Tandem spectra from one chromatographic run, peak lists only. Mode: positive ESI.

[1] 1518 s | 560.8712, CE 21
79.9180 17
133.8800 19
158.9640 47
194.0532 18
202.0775 100
203.0854 25
227.8690 17
281.2347 21
368.2360 20
369.1047 18
397.2424 18

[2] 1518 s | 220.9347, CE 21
90.9765 100
97.0495 17
118.9507 18
165.0548 23
202.0773 84
203.0848 27
220.9346 32

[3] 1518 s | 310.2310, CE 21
202.0780 88
203.0824 17
207.1856 47
262.8362 19
310.2318 100

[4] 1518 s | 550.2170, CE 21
104.8832 14
177.8646 15
189.1724 18
202.0779 100
401.7784 18

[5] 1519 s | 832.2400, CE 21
90.9314 4
98.0281 4
118.1085 5
149.0448 9
202.0778 22
221.0847 9
239.0952 10
281.0503 8
299.0623 10
355.0699 46
415.0363 9
429.0889 6
832.2402 100

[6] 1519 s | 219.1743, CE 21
55.9808 6
129.1203 6
147.8570 5
177.1287 6
202.0773 32
203.0829 6
219.1744 100

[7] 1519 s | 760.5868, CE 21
184.0733 48
202.0779 90
221.0848 25
239.0952 43
281.0515 40
299.0615 100
300.0621 43
301.0599 72
316.7370 21
355.0697 40
356.0719 25
357.0673 26
359.0279 47
361.0272 33
417.0340 58
431.0860 39
505.1074 33
587.5939 21

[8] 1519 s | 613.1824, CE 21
64.9633 42
72.9156 43
75.9330 42
97.9574 39
203.0871 39
207.9843 44
258.0854 42
260.9687 37
295.8660 41
392.8670 46
613.1830 100

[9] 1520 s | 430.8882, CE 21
52.6573 22
54.3240 23
59.8512 25
60.4816 26
96.1500 23
97.7918 24
135.4453 25
158.9642 100
281.4303 25

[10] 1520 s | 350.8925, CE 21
141.0290 77
163.0276 82
276.0632 78
337.1784 97
350.8939 100

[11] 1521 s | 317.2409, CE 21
94.0341 25
102.1278 100
104.0697 22
134.0742 22
139.0076 24
149.8693 22
273.1695 24

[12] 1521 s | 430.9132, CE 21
98.9843 25
103.8519 12
121.1332 11
158.9641 27
203.0855 100
208.9540 14

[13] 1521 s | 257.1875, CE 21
57.9263 10
203.0853 74
241.7559 10
257.1877 100

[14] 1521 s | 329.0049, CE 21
54.7503 93
91.1116 100
122.4329 89
153.6715 77
268.5060 78
271.0146 91
320.4289 95

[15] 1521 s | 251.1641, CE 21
60.9258 16
98.9841 16
174.9925 24
223.1939 14
233.2251 17
251.1638 100

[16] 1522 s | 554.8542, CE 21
91.8988 91
159.1972 86
173.1412 99
186.2117 82
293.0938 100
420.1002 79
462.3689 90
469.0584 93
476.0810 96

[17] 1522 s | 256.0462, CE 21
51.0712 9
56.0008 10
87.0118 8
183.2206 10
194.0093 93
203.0853 58
244.0646 8
244.8008 9
256.0459 100

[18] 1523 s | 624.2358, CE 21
113.0510 27
200.9164 35
221.0845 58
295.1038 48
368.3941 29
429.9212 28
555.4222 31
624.2374 100

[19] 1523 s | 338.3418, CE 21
162.8403 13
181.8093 13
203.0851 89
224.9500 12
256.2642 15
279.2280 13
338.3416 100

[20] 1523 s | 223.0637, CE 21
64.0721 14
149.0234 22
203.0850 79
208.1113 14
223.0632 100

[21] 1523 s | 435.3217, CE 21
54.3903 86
55.0869 76
58.2915 87
61.5645 91
100.1020 86
157.6658 100
217.3233 83
350.2728 85

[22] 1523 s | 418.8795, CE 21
53.1067 88
65.0304 100
66.1625 74
69.7782 73
81.5233 71
119.7305 87
237.4469 71

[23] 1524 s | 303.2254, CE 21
102.1279 100
113.9504 53
183.0708 52
218.8678 55
232.2456 47
259.0807 43

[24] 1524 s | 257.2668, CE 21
55.8914 7
179.9517 6
203.0862 48
257.2669 100

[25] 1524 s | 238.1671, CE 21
88.9361 7
131.0856 27
132.0889 28
155.0623 8
212.9637 7
238.1671 100

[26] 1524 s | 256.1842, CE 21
75.0957 1
134.8547 1
140.1635 1
174.1065 2
180.1996 1
182.9328 1
194.0095 12
256.1842 100

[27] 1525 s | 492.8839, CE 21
102.1277 100
119.1376 17
123.0393 18
133.0485 18
158.9643 54
165.1934 15
168.8194 20
245.9850 15
266.2173 15
280.0428 19
492.8844 35

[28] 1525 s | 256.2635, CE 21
53.0523 1
54.0171 1
140.8603 1
194.0094 9
203.0852 8
256.2634 100

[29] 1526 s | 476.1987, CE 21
158.9639 16
172.0332 13
196.9822 17
203.0859 100
235.9977 14
239.0942 17
287.9068 15

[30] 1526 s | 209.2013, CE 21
107.9894 2
114.0499 2
149.0231 3
209.2012 100

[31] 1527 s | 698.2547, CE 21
120.0924 18
129.0834 16
149.0452 17
201.9093 17
221.0846 43
227.1215 17
239.0949 49
295.1036 57
324.6897 19
369.1221 41
484.1093 16
504.5468 17
591.8306 17
681.2270 26
698.2532 100

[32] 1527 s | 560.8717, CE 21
81.0675 11
140.8328 12
158.9641 20
203.0856 100

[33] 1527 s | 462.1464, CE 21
71.9998 10
89.0767 12
203.0856 100
410.7338 11

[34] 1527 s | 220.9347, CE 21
53.0539 17
73.0645 14
90.9766 100
220.9353 24

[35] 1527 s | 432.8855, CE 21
118.1236 16
203.0855 100
217.0903 18
432.8875 24

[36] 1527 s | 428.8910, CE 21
89.1208 15
132.8450 14
203.0849 100
213.2408 15
232.7359 14
359.0286 53

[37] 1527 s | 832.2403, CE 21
149.0452 5
203.0855 26
221.0848 8
239.0941 7
281.0520 9
299.0622 14
355.0701 51
359.0287 4
415.0368 6
429.0901 6
738.1682 4
832.2402 100

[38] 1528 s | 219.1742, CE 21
173.9565 5
194.9158 5
213.1658 5
219.1743 100

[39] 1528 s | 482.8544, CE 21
59.8879 16
61.0099 18
112.0021 18
112.0761 17
203.0857 100
222.9144 18
289.9236 19
323.0637 19
422.8749 18

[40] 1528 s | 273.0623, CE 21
64.8866 86
102.1050 90
117.9448 90
159.9098 96
225.0639 100

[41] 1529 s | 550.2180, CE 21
72.3149 87
79.1915 77
80.9479 89
85.8338 72
123.5268 72
136.7924 85
164.7343 69
182.4496 84
188.3874 74
196.5582 88
222.5349 70
308.0259 100
446.3414 68

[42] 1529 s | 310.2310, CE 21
52.0095 16
70.0632 16
125.1075 24
207.1857 47
214.7683 19
272.0360 18
310.2312 100

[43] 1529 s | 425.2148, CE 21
58.9092 19
58.9110 19
89.1089 19
106.9045 18
119.8879 20
158.9569 21
158.9638 100
203.0855 78
288.9221 37
395.7732 19
425.2143 78

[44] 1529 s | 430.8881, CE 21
98.9843 39
158.9642 100
218.1828 30
230.0801 30
245.3024 32
272.0186 29
298.9286 33

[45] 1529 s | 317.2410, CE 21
55.0060 16
101.1066 16
102.1279 63
169.1733 15
197.0587 15
203.0850 100
299.1618 19

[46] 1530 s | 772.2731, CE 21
103.1422 18
142.1047 20
202.0777 100
272.0940 18
288.8092 18
357.3205 22
544.0125 18
772.2765 43

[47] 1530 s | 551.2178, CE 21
82.0065 13
182.9639 15
202.0777 100
203.0825 21

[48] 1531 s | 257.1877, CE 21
202.0773 85
203.0853 14
243.9769 13
257.1873 100

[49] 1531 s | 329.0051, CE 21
76.0178 98
98.9840 100
109.1349 84
121.0714 96
174.0530 79
180.8830 92
208.9327 95

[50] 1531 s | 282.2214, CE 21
57.9449 15
112.9225 14
115.9900 13
190.9896 13
202.0779 100
207.0508 15
266.7113 14
282.2218 61

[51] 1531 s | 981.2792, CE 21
102.9664 15
134.1694 17
202.0774 100
419.8651 17
424.2047 18
502.5695 24
621.0165 20
719.1888 16
981.2812 42

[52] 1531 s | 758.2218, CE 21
149.0449 6
167.0552 5
202.0777 16
221.0844 7
222.8365 3
225.0428 5
239.0953 8
281.0511 9
299.0616 35
341.0177 3
344.9763 5
349.4247 2
355.0701 13
359.0283 15
415.0369 17
429.0878 8
503.1075 10
758.2212 100

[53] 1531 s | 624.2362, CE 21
160.1909 14
165.2091 16
202.0779 100
221.0846 24
239.0956 25
274.0482 15
295.1026 19
378.9616 16
396.8914 14
526.0092 16
624.2365 29

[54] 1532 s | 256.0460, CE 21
194.0090 88
194.1202 11
202.0777 66
203.0854 13
227.9810 11
256.0457 100

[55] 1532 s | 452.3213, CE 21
108.1134 16
202.0777 100
223.9026 16
237.9376 14
452.3213 17

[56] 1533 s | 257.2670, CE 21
117.9303 6
134.9499 6
257.2669 100

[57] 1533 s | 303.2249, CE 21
94.9800 11
102.1278 34
203.0854 100
230.2393 12

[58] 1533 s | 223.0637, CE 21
79.9237 10
99.8536 12
203.0859 100
223.0633 80

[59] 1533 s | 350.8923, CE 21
63.0129 13
79.0768 12
203.0851 100
259.9528 16
289.0931 17

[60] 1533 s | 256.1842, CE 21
99.9171 2
117.0761 2
132.8878 2
154.1539 2
194.0093 12
203.0854 12
234.2821 2
256.1841 100

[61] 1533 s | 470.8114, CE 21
60.8971 87
76.8771 78
270.1511 84
293.3190 100

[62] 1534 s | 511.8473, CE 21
122.1356 99
146.1103 94
153.0173 88
157.1884 87
162.8643 91
170.7916 98
312.2856 100
490.5942 85

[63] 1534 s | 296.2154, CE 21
52.9865 6
67.0614 5
70.9008 6
90.9767 12
125.1073 14
140.0986 6
201.0714 5
203.0853 50
207.1853 38
215.8364 7
265.7509 5
296.2150 100

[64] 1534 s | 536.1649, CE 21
168.9174 23
211.8107 21
281.0515 24
285.0791 20
299.0620 53
371.1591 24
371.7480 21
415.0377 24
536.1653 100

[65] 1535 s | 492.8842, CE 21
57.9308 14
92.0390 17
102.1277 100
126.0570 17
151.9369 15
158.9642 45
384.9781 18
387.2932 16
492.8829 34

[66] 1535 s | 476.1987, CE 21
53.9905 96
79.0400 81
95.9611 91
103.1088 100
128.9230 87
159.9357 83
216.9983 85
244.8700 80
257.9452 84

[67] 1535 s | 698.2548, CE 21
103.9436 14
117.0689 17
121.0500 14
129.0026 16
173.7869 17
203.0852 100
221.0843 40
225.0426 19
239.0946 33
258.7754 14
281.0532 16
284.0222 15
295.1026 42
330.7942 19
354.3705 15
369.1227 23
500.6107 16
698.2559 94

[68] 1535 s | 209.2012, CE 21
146.1866 2
174.1983 2
209.2012 100

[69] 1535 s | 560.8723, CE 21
86.0400 82
97.9069 79
150.0080 80
158.9010 77
158.9643 100
250.2951 77
516.9396 91

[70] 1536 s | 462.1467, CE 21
88.0840 100
177.9088 89
235.8347 97
306.8698 98
451.0425 89

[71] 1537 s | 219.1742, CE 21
51.9295 5
51.9973 5
140.8190 5
214.8799 5
219.1743 100

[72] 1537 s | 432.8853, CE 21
63.6958 90
71.3875 76
71.5492 86
78.3245 78
85.8114 86
170.7710 76
192.5376 93
238.1982 87
238.3519 89
242.5251 93
279.2896 100
411.4882 85

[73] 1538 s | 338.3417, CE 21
118.9826 12
203.0856 100
211.2577 11
215.2602 11
338.3417 80

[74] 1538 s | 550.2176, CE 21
80.9478 100
81.0513 82
123.8655 76
149.8477 75
162.8329 65
164.0858 66
180.0919 82
219.9885 67
451.1973 71

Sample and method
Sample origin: Homo sapiens; human cytomegalovirus
Mass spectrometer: Thermo Orbitrap Exploris 240
Strain: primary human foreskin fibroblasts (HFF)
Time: 72 hours post infection
Material: cultured primary fibroblast cells
Method: positive mode, reversed phase C18
Treatment: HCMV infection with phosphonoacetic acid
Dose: 100 ug/mL
Dataset: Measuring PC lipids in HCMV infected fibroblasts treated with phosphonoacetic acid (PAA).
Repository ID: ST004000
